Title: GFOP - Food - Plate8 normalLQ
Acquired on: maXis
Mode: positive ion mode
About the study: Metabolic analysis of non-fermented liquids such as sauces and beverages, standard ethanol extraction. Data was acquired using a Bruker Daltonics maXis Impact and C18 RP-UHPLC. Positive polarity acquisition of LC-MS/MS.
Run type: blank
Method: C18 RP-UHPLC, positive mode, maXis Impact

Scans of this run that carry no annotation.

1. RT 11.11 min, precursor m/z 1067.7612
307.263 (I=100) 1067.756 (I=37) 308.267 (I=22) 263.238 (I=15) 1064.062 (I=13) 1064.397 (I=12) 133.086 (I=12) 877.499 (I=9) 245.228 (I=9) 1064.733 (I=8)

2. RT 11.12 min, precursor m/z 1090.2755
307.264 (I=100) 1090.273 (I=41) 308.267 (I=24) 133.086 (I=15) 263.237 (I=13) 921.527 (I=8) 245.228 (I=8) 309.276 (I=8) 177.113 (I=6) 89.061 (I=5)

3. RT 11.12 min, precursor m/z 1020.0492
307.264 (I=100) 308.268 (I=22) 1020.037 (I=13) 133.086 (I=11) 263.237 (I=9) 245.228 (I=7) 89.061 (I=5) 177.113 (I=5) 309.274 (I=5) 195.124 (I=4)

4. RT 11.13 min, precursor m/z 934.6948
307.263 (I=100) 308.267 (I=24) 309.276 (I=11) 245.226 (I=10) 720.974 (I=9) 263.238 (I=8) 133.086 (I=7) 721.475 (I=7) 932.322 (I=5) 310.281 (I=4)

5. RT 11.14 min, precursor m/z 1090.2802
307.264 (I=100) 1090.275 (I=41) 308.267 (I=24) 263.236 (I=14) 133.087 (I=12) 177.113 (I=7) 245.227 (I=7) 921.527 (I=6) 309.276 (I=6) 195.123 (I=5)

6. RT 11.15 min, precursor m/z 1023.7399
307.264 (I=100) 308.267 (I=25) 1023.731 (I=18) 1020.040 (I=16) 1020.370 (I=13) 263.238 (I=13) 133.087 (I=10) 245.226 (I=10) 1020.707 (I=9) 1021.037 (I=5)

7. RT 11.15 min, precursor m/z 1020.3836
307.264 (I=100) 308.268 (I=27) 263.238 (I=14) 133.087 (I=12) 245.226 (I=9) 177.114 (I=7) 89.061 (I=5) 309.276 (I=5) 239.151 (I=4) 283.175 (I=4)

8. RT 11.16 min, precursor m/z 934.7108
307.264 (I=100) 308.268 (I=27) 263.237 (I=11) 309.275 (I=8) 133.087 (I=8) 245.228 (I=8) 720.976 (I=8) 931.987 (I=7) 721.476 (I=6) 932.319 (I=5)

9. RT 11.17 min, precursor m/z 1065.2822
307.264 (I=100) 308.267 (I=21) 263.237 (I=14) 133.087 (I=13) 245.226 (I=8) 1063.734 (I=8) 177.113 (I=7) 877.500 (I=7) 309.275 (I=6) 89.061 (I=5)

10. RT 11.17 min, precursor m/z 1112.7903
307.264 (I=100) 1112.789 (I=35) 308.267 (I=25) 133.086 (I=19) 263.238 (I=18) 245.226 (I=9) 1109.092 (I=9) 1108.763 (I=9) 177.112 (I=8) 283.176 (I=6)

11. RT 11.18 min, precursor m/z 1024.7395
307.264 (I=100) 308.267 (I=22) 1024.738 (I=20) 263.238 (I=12) 1022.725 (I=9) 133.086 (I=9) 1023.227 (I=9) 245.228 (I=7) 309.279 (I=6) 1020.705 (I=6)

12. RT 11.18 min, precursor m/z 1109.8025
307.263 (I=100) 308.267 (I=23) 1108.094 (I=20) 133.086 (I=16) 263.238 (I=14) 1107.291 (I=11) 1107.755 (I=11) 1106.787 (I=9) 239.149 (I=8) 245.226 (I=7)

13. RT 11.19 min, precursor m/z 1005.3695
307.264 (I=100) 308.269 (I=24) 1002.723 (I=19) 1003.221 (I=15) 1005.367 (I=15) 1002.215 (I=14) 263.237 (I=13) 133.087 (I=13) 1003.735 (I=13) 1001.710 (I=11)

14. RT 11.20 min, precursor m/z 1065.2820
307.264 (I=100) 308.267 (I=22) 263.237 (I=14) 133.086 (I=11) 1063.731 (I=8) 877.493 (I=8) 245.226 (I=7) 309.278 (I=6) 177.113 (I=4) 89.060 (I=4)

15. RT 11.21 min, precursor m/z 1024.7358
307.264 (I=100) 308.267 (I=25) 1024.735 (I=20) 263.237 (I=12) 133.086 (I=10) 1023.221 (I=8) 245.225 (I=7) 1022.726 (I=7) 1020.707 (I=7) 309.277 (I=6)

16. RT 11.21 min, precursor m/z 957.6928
307.263 (I=100) 308.268 (I=22) 957.691 (I=20) 263.238 (I=11) 133.087 (I=8) 245.226 (I=7) 742.985 (I=6) 743.493 (I=6) 309.280 (I=6) 743.984 (I=3)

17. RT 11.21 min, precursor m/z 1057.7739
307.263 (I=100) 308.268 (I=22) 263.237 (I=14) 133.086 (I=12) 1056.260 (I=7) 245.227 (I=7) 89.060 (I=6) 177.113 (I=6) 1055.765 (I=6) 309.276 (I=5)

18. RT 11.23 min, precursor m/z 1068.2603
307.263 (I=100) 1068.260 (I=75) 308.268 (I=23) 263.238 (I=19) 877.502 (I=11) 133.087 (I=10) 1064.736 (I=10) 245.226 (I=9) 1064.394 (I=8) 309.278 (I=6)

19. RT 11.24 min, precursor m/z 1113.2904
307.264 (I=100) 1113.293 (I=38) 1111.783 (I=31) 308.266 (I=22) 133.086 (I=17) 263.236 (I=12) 309.277 (I=10) 177.112 (I=10) 245.227 (I=8) 239.149 (I=6)

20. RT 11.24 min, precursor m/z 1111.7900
307.263 (I=100) 308.266 (I=24) 1108.083 (I=21) 1108.421 (I=21) 1111.778 (I=19) 263.238 (I=17) 133.086 (I=15) 1108.757 (I=13) 1109.089 (I=9) 245.226 (I=7)

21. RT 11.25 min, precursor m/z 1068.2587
307.264 (I=100) 1068.259 (I=57) 308.267 (I=21) 263.238 (I=16) 1064.397 (I=11) 1064.729 (I=9) 877.500 (I=9) 133.086 (I=8) 245.226 (I=7) 1064.066 (I=5)

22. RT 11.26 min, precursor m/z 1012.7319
307.264 (I=100) 308.267 (I=19) 263.238 (I=12) 133.087 (I=10) 177.112 (I=7) 245.226 (I=7) 309.275 (I=6) 1010.359 (I=5) 1009.701 (I=4) 1012.732 (I=4)

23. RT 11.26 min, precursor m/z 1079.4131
307.263 (I=100) 308.267 (I=25) 133.087 (I=16) 263.236 (I=15) 1079.411 (I=11) 245.228 (I=5) 309.275 (I=5) 177.112 (I=5) 1077.769 (I=5) 1076.267 (I=4)

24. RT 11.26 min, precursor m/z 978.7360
307.263 (I=100) 308.265 (I=17) 976.013 (I=14) 976.348 (I=12) 263.237 (I=11) 976.679 (I=10) 133.087 (I=10) 975.681 (I=8) 245.228 (I=7) 309.275 (I=6)

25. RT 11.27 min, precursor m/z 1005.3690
307.263 (I=100) 308.267 (I=22) 1002.726 (I=18) 1005.355 (I=14) 1003.226 (I=14) 1001.710 (I=12) 133.086 (I=12) 1003.732 (I=11) 1002.214 (I=10) 263.234 (I=7)

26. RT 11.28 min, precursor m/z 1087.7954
307.263 (I=100) 308.266 (I=21) 263.237 (I=17) 133.087 (I=12) 177.112 (I=10) 921.521 (I=8) 245.227 (I=7) 309.276 (I=6) 89.061 (I=5) 1085.279 (I=4)

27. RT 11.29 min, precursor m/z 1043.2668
307.263 (I=100) 308.268 (I=22) 263.237 (I=13) 245.228 (I=7) 133.086 (I=7) 833.477 (I=6) 309.273 (I=4) 177.113 (I=4) 239.149 (I=4) 89.060 (I=3)

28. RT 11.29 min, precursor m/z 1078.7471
307.264 (I=100) 308.267 (I=21) 1078.747 (I=18) 263.237 (I=15) 133.086 (I=13) 177.111 (I=7) 309.276 (I=6) 245.225 (I=6) 239.150 (I=5) 311.291 (I=5)

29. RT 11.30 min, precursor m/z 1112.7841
307.263 (I=100) 1112.788 (I=46) 308.267 (I=21) 263.237 (I=17) 133.087 (I=13) 1109.088 (I=9) 309.275 (I=8) 245.227 (I=8) 177.113 (I=8) 283.176 (I=6)

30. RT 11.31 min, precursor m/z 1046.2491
307.263 (I=100) 1046.248 (I=49) 308.266 (I=21) 263.238 (I=11) 133.085 (I=8) 245.228 (I=8) 833.474 (I=7) 309.276 (I=6) 1044.739 (I=3) 239.150 (I=3)

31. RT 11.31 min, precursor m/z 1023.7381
307.263 (I=100) 1023.729 (I=24) 308.267 (I=23) 1020.036 (I=19) 1020.367 (I=14) 263.238 (I=12) 1020.710 (I=12) 133.087 (I=11) 1021.040 (I=8) 1019.707 (I=8)

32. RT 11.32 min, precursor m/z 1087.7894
307.263 (I=100) 308.267 (I=21) 263.237 (I=16) 133.086 (I=15) 177.112 (I=7) 245.228 (I=7) 89.061 (I=7) 921.527 (I=7) 1085.284 (I=6) 309.277 (I=6)

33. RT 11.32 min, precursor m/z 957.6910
307.263 (I=100) 308.266 (I=27) 957.692 (I=25) 742.986 (I=10) 743.490 (I=9) 263.238 (I=9) 133.086 (I=7) 309.277 (I=7) 245.228 (I=5) 195.123 (I=4)

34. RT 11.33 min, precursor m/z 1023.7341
307.263 (I=100) 1023.731 (I=28) 308.267 (I=24) 1020.369 (I=14) 1020.042 (I=14) 1020.708 (I=13) 133.086 (I=10) 263.237 (I=9) 1021.042 (I=7) 245.228 (I=6)

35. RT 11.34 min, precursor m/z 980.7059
307.263 (I=100) 980.708 (I=37) 308.267 (I=22) 133.086 (I=14) 263.236 (I=13) 978.702 (I=11) 979.204 (I=10) 245.225 (I=9) 239.150 (I=7) 309.276 (I=6)

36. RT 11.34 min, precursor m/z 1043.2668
307.263 (I=100) 308.269 (I=22) 263.237 (I=12) 133.087 (I=11) 245.226 (I=9) 833.471 (I=6) 309.272 (I=6) 177.114 (I=5) 351.287 (I=3) 89.061 (I=3)

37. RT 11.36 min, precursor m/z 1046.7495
307.263 (I=100) 1046.750 (I=69) 308.267 (I=28) 263.237 (I=13) 245.228 (I=11) 833.472 (I=8) 133.086 (I=8) 309.276 (I=7) 177.112 (I=4) 1044.728 (I=4)

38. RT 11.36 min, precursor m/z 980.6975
307.263 (I=100) 980.709 (I=32) 308.265 (I=22) 979.192 (I=11) 133.086 (I=11) 978.701 (I=9) 245.226 (I=8) 195.122 (I=8) 263.237 (I=8) 309.276 (I=7)

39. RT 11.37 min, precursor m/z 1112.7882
307.264 (I=100) 1112.786 (I=37) 308.266 (I=19) 263.237 (I=16) 133.085 (I=14) 1109.096 (I=10) 1108.762 (I=9) 1109.424 (I=7) 309.272 (I=7) 1108.417 (I=7)

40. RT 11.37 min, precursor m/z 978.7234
307.263 (I=100) 308.266 (I=24) 976.011 (I=20) 263.237 (I=15) 976.350 (I=14) 976.682 (I=12) 975.674 (I=12) 133.087 (I=11) 245.226 (I=9) 309.278 (I=8)

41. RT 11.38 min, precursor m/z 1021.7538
307.263 (I=100) 308.266 (I=21) 1020.036 (I=19) 263.238 (I=12) 1019.707 (I=10) 133.087 (I=9) 245.226 (I=7) 89.061 (I=4) 309.277 (I=4) 177.113 (I=4)

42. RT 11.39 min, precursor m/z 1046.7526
307.263 (I=100) 1046.752 (I=56) 308.267 (I=24) 263.238 (I=14) 245.227 (I=9) 833.477 (I=8) 133.086 (I=8) 309.276 (I=7) 1045.242 (I=5) 834.474 (I=4)

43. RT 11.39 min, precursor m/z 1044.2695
307.263 (I=100) 308.267 (I=23) 263.238 (I=12) 133.085 (I=9) 245.224 (I=7) 833.470 (I=7) 309.275 (I=6) 264.241 (I=3) 177.113 (I=3) 195.125 (I=3)

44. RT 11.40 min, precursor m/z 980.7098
307.263 (I=100) 980.708 (I=35) 308.266 (I=22) 978.703 (I=13) 263.238 (I=12) 979.204 (I=12) 133.085 (I=10) 195.123 (I=6) 976.680 (I=6) 309.275 (I=6)

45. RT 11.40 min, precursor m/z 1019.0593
307.264 (I=100) 308.267 (I=19) 263.237 (I=13) 133.086 (I=8) 309.276 (I=6) 245.227 (I=5) 789.448 (I=4) 311.297 (I=4) 239.147 (I=4) 89.061 (I=4)

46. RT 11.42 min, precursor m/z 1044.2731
307.263 (I=100) 308.267 (I=23) 263.237 (I=13) 245.227 (I=8) 133.086 (I=8) 309.276 (I=7) 833.474 (I=7) 177.113 (I=4) 89.060 (I=4) 289.253 (I=4)

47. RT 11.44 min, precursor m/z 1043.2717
307.264 (I=100) 308.266 (I=26) 263.235 (I=12) 133.086 (I=11) 245.225 (I=9) 833.469 (I=8) 309.275 (I=6) 283.175 (I=3) 89.061 (I=3) 834.470 (I=3)

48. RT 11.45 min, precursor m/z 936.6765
307.264 (I=100) 936.685 (I=56) 308.267 (I=18) 720.978 (I=16) 263.236 (I=12) 721.478 (I=10) 309.280 (I=8) 935.174 (I=7) 721.976 (I=6) 133.089 (I=6)

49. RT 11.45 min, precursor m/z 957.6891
307.264 (I=100) 957.693 (I=32) 308.268 (I=24) 133.086 (I=12) 742.989 (I=9) 263.237 (I=9) 245.226 (I=8) 309.275 (I=7) 743.489 (I=7) 743.994 (I=6)

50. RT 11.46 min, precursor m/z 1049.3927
1046.751 (I=100) 1046.247 (I=87) 1047.253 (I=80) 307.264 (I=66) 1045.746 (I=60) 1047.754 (I=47) 308.267 (I=18) 1049.387 (I=14) 263.237 (I=8) 245.227 (I=6)

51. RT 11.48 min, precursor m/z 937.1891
307.263 (I=100) 937.186 (I=63) 935.676 (I=31) 308.269 (I=29) 720.973 (I=24) 721.475 (I=16) 935.179 (I=9) 263.238 (I=8) 245.227 (I=8) 309.274 (I=8)

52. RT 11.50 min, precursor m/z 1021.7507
307.263 (I=100) 1020.037 (I=20) 308.267 (I=20) 263.236 (I=14) 245.227 (I=12) 1019.706 (I=10) 133.086 (I=10) 309.273 (I=6) 789.445 (I=5) 177.114 (I=4)

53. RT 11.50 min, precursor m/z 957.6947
307.264 (I=100) 957.693 (I=33) 308.267 (I=26) 263.237 (I=11) 742.984 (I=9) 133.087 (I=8) 309.275 (I=6) 743.487 (I=6) 245.227 (I=6) 175.150 (I=5)

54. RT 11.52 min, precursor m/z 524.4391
522.598 (I=100) 191.139 (I=88) 165.091 (I=84) 166.094 (I=25) 192.137 (I=6) 148.097 (I=5) 205.122 (I=5) 177.092 (I=4) 381.323 (I=4)

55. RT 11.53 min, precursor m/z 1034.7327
307.263 (I=100) 308.267 (I=25) 1034.723 (I=23) 263.237 (I=15) 245.226 (I=8) 133.086 (I=7) 309.272 (I=4) 177.111 (I=4) 195.123 (I=4) 283.173 (I=4)

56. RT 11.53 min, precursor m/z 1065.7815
307.263 (I=100) 308.268 (I=21) 263.236 (I=18) 1064.062 (I=16) 1063.730 (I=11) 245.227 (I=10) 877.500 (I=10) 133.085 (I=9) 309.275 (I=6) 177.113 (I=6)

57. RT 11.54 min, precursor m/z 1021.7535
307.264 (I=100) 1020.038 (I=21) 308.267 (I=20) 263.238 (I=11) 1019.699 (I=11) 245.225 (I=9) 133.086 (I=9) 789.451 (I=6) 309.279 (I=6) 264.240 (I=5)

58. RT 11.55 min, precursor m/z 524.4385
191.140 (I=100) 165.091 (I=85) 522.598 (I=78) 166.094 (I=14) 192.143 (I=8) 137.091 (I=4) 205.122 (I=4)

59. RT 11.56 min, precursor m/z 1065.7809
307.264 (I=100) 308.268 (I=18) 263.239 (I=17) 1064.064 (I=15) 133.086 (I=12) 245.226 (I=9) 1063.728 (I=9) 877.502 (I=8) 309.277 (I=6) 177.112 (I=6)

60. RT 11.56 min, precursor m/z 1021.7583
307.263 (I=100) 308.267 (I=23) 1020.038 (I=22) 263.237 (I=15) 1019.696 (I=12) 245.226 (I=10) 133.087 (I=8) 177.113 (I=6) 309.273 (I=6) 789.441 (I=4)

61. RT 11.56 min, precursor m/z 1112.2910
307.263 (I=100) 1112.285 (I=36) 1108.760 (I=29) 308.266 (I=26) 1108.425 (I=19) 133.086 (I=15) 1108.089 (I=15) 263.239 (I=14) 1109.089 (I=11) 177.112 (I=7)

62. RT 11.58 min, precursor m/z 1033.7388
307.264 (I=100) 308.268 (I=21) 1033.746 (I=17) 133.086 (I=9) 263.234 (I=9) 309.277 (I=6) 245.229 (I=6) 89.061 (I=5) 351.289 (I=4) 239.148 (I=4)

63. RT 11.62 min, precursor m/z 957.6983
307.263 (I=100) 957.695 (I=38) 308.267 (I=31) 309.274 (I=11) 263.237 (I=10) 133.087 (I=10) 743.490 (I=10) 875.567 (I=9) 742.987 (I=8) 165.091 (I=7)

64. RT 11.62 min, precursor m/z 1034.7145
307.263 (I=100) 308.267 (I=24) 1034.728 (I=24) 263.237 (I=11) 133.086 (I=11) 245.226 (I=10) 309.276 (I=5) 283.174 (I=4) 1032.226 (I=3) 177.112 (I=3)

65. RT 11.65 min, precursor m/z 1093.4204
1090.775 (I=100) 307.264 (I=89) 1090.275 (I=84) 1091.279 (I=77) 1089.773 (I=64) 1091.782 (I=45) 1093.418 (I=35) 308.265 (I=24) 133.086 (I=17) 263.236 (I=16)

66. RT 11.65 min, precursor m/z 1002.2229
307.264 (I=100) 1002.218 (I=24) 308.268 (I=19) 263.239 (I=12) 1000.708 (I=12) 133.085 (I=10) 309.275 (I=7) 245.231 (I=6) 89.060 (I=4) 283.178 (I=4)

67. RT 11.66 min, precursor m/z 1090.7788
307.264 (I=100) 1090.774 (I=58) 308.267 (I=19) 133.086 (I=15) 263.236 (I=15) 245.226 (I=11) 177.114 (I=8) 89.060 (I=5) 239.149 (I=5) 1088.737 (I=5)

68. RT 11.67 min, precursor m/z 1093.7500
307.263 (I=100) 1090.772 (I=88) 1090.271 (I=87) 1091.278 (I=80) 1091.783 (I=54) 1089.771 (I=34) 1093.751 (I=31) 308.266 (I=22) 133.085 (I=16) 263.235 (I=12)

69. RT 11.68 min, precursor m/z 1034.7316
307.264 (I=100) 1034.724 (I=36) 308.266 (I=26) 263.237 (I=18) 133.086 (I=10) 245.225 (I=6) 1031.721 (I=5) 177.113 (I=5) 833.471 (I=5) 351.293 (I=4)

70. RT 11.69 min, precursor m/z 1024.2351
307.263 (I=100) 1024.234 (I=70) 308.266 (I=26) 263.238 (I=15) 1020.371 (I=13) 1020.708 (I=12) 309.277 (I=10) 1022.719 (I=10) 133.086 (I=8) 789.441 (I=7)

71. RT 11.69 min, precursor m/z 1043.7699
307.264 (I=100) 308.266 (I=20) 263.236 (I=14) 245.225 (I=10) 833.473 (I=8) 133.086 (I=8) 177.113 (I=5) 309.273 (I=4) 834.483 (I=4) 877.502 (I=3)

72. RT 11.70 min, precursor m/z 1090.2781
307.263 (I=100) 1090.273 (I=55) 308.268 (I=21) 263.237 (I=18) 133.087 (I=12) 245.227 (I=10) 309.275 (I=9) 177.112 (I=7) 921.532 (I=6) 89.061 (I=5)

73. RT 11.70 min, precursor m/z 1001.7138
307.264 (I=100) 1001.719 (I=32) 308.265 (I=22) 263.238 (I=16) 245.226 (I=9) 133.087 (I=9) 283.176 (I=5) 95.087 (I=4) 239.149 (I=4) 309.277 (I=4)

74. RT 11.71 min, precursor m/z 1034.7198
307.262 (I=100) 308.267 (I=18) 1034.715 (I=17) 263.238 (I=10) 133.087 (I=10) 177.113 (I=6) 195.122 (I=4) 309.274 (I=4) 245.229 (I=4) 239.148 (I=4)

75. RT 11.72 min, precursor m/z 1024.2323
307.264 (I=100) 1024.235 (I=71) 308.268 (I=21) 263.237 (I=14) 1020.376 (I=11) 1020.708 (I=10) 789.448 (I=8) 245.226 (I=8) 1022.720 (I=6) 133.087 (I=6)

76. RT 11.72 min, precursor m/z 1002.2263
307.263 (I=100) 1002.219 (I=41) 308.266 (I=26) 1000.708 (I=16) 263.238 (I=13) 133.086 (I=9) 309.276 (I=8) 245.225 (I=8) 177.112 (I=7) 745.418 (I=7)

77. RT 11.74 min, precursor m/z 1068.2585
307.264 (I=100) 1068.259 (I=99) 308.268 (I=21) 263.237 (I=19) 877.496 (I=18) 1064.399 (I=14) 245.228 (I=12) 1064.736 (I=11) 133.086 (I=10) 1064.069 (I=9)

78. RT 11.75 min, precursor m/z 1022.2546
307.264 (I=100) 308.268 (I=19) 1020.038 (I=16) 1020.372 (I=14) 263.237 (I=13) 1020.707 (I=10) 1019.699 (I=10) 245.226 (I=9) 133.087 (I=7) 789.445 (I=7)

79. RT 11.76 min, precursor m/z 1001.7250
307.263 (I=100) 1001.713 (I=38) 308.266 (I=23) 133.085 (I=8) 263.239 (I=8) 245.228 (I=8) 745.423 (I=7) 177.114 (I=6) 309.274 (I=5) 195.122 (I=5)

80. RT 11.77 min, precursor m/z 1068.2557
1068.259 (I=100) 307.263 (I=95) 308.268 (I=21) 263.237 (I=16) 1064.735 (I=15) 133.086 (I=12) 877.493 (I=11) 1064.391 (I=11) 1064.054 (I=10) 245.226 (I=9)

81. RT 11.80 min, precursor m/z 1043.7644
307.264 (I=100) 308.268 (I=26) 263.236 (I=13) 833.471 (I=11) 133.086 (I=10) 245.227 (I=8) 834.477 (I=7) 177.114 (I=7) 570.370 (I=5) 89.061 (I=5)

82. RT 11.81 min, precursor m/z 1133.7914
307.264 (I=100) 1133.796 (I=38) 308.264 (I=19) 263.236 (I=17) 133.086 (I=13) 309.274 (I=12) 177.117 (I=8) 311.296 (I=7) 1129.812 (I=7) 1131.767 (I=5)

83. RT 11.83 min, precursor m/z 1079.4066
307.264 (I=100) 1079.407 (I=25) 308.266 (I=17) 1077.768 (I=16) 133.086 (I=13) 263.238 (I=12) 283.176 (I=9) 239.147 (I=8) 177.111 (I=8) 1075.752 (I=7)

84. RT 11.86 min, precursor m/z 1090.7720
307.263 (I=100) 1090.778 (I=69) 308.266 (I=26) 263.238 (I=14) 245.227 (I=10) 133.088 (I=9) 309.273 (I=7) 1088.750 (I=7) 177.113 (I=7) 89.059 (I=7)

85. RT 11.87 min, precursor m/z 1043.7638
307.263 (I=100) 308.268 (I=26) 263.238 (I=21) 833.473 (I=12) 133.085 (I=11) 245.225 (I=10) 570.879 (I=7) 834.483 (I=6) 177.113 (I=5) 307.215 (I=5)

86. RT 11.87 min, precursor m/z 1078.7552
307.265 (I=100) 1078.747 (I=35) 308.265 (I=22) 133.086 (I=16) 263.237 (I=14) 177.114 (I=10) 283.175 (I=9) 245.227 (I=7) 1076.764 (I=7) 195.122 (I=6)

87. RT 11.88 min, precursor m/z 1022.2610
307.263 (I=100) 308.267 (I=21) 1020.373 (I=17) 263.236 (I=15) 1020.038 (I=13) 1019.701 (I=12) 1020.713 (I=10) 789.448 (I=9) 245.227 (I=9) 133.087 (I=7)

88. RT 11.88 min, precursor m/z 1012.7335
307.264 (I=100) 308.267 (I=24) 1012.739 (I=12) 263.239 (I=12) 133.087 (I=10) 1010.025 (I=9) 245.227 (I=9) 1010.369 (I=8) 1009.695 (I=7) 1010.689 (I=7)

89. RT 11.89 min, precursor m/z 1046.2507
1046.248 (I=100) 307.264 (I=83) 308.267 (I=19) 833.474 (I=14) 263.237 (I=13) 133.086 (I=8) 245.228 (I=6) 309.272 (I=5) 570.369 (I=5) 834.479 (I=5)

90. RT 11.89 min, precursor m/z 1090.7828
307.264 (I=100) 1090.777 (I=65) 308.268 (I=21) 263.236 (I=17) 133.086 (I=10) 177.114 (I=7) 245.228 (I=7) 309.273 (I=6) 1088.083 (I=5) 89.062 (I=5)

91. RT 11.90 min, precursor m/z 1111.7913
307.264 (I=100) 1111.783 (I=43) 1108.093 (I=31) 1108.423 (I=29) 308.267 (I=22) 1108.750 (I=21) 263.236 (I=14) 1109.100 (I=11) 1107.771 (I=10) 309.280 (I=10)

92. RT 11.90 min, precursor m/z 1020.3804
307.264 (I=100) 308.266 (I=23) 263.237 (I=16) 789.443 (I=11) 1020.373 (I=11) 245.226 (I=7) 133.087 (I=6) 177.114 (I=5) 309.276 (I=5) 264.240 (I=4)

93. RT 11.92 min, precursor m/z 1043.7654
307.263 (I=100) 308.266 (I=21) 263.238 (I=20) 133.087 (I=14) 833.473 (I=14) 245.226 (I=9) 309.277 (I=8) 834.478 (I=6) 570.368 (I=5) 351.291 (I=4)

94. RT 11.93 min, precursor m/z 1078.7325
307.264 (I=100) 308.268 (I=16) 133.087 (I=14) 263.235 (I=13) 245.227 (I=8) 239.149 (I=8) 177.114 (I=7) 1076.780 (I=5) 351.288 (I=5) 1075.765 (I=5)

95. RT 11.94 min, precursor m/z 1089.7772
307.262 (I=100) 1089.770 (I=41) 308.266 (I=21) 263.237 (I=18) 133.085 (I=14) 245.227 (I=10) 177.113 (I=8) 1087.737 (I=7) 195.122 (I=6) 89.061 (I=5)

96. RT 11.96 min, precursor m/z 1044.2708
307.264 (I=100) 308.265 (I=27) 263.237 (I=17) 833.470 (I=14) 245.227 (I=9) 133.087 (I=7) 177.113 (I=6) 570.370 (I=6) 834.472 (I=5) 311.296 (I=5)

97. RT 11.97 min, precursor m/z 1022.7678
307.264 (I=100) 308.267 (I=23) 263.235 (I=15) 1020.036 (I=15) 1020.377 (I=12) 245.228 (I=10) 1020.707 (I=9) 1019.689 (I=7) 1021.044 (I=7) 133.086 (I=7)

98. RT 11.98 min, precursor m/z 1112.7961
307.263 (I=100) 1112.790 (I=87) 308.266 (I=26) 263.237 (I=24) 1109.095 (I=15) 1108.765 (I=15) 133.088 (I=11) 245.226 (I=10) 1108.420 (I=9) 177.112 (I=7)

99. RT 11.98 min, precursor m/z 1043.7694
307.263 (I=100) 308.267 (I=23) 833.475 (I=18) 263.238 (I=17) 245.228 (I=11) 264.241 (I=9) 570.370 (I=8) 133.087 (I=8) 309.277 (I=8) 177.113 (I=8)

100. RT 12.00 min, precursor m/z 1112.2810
307.263 (I=100) 1112.287 (I=90) 1108.418 (I=28) 1108.761 (I=21) 1108.093 (I=16) 263.236 (I=15) 308.265 (I=14) 133.087 (I=14) 1109.091 (I=11) 309.279 (I=9)
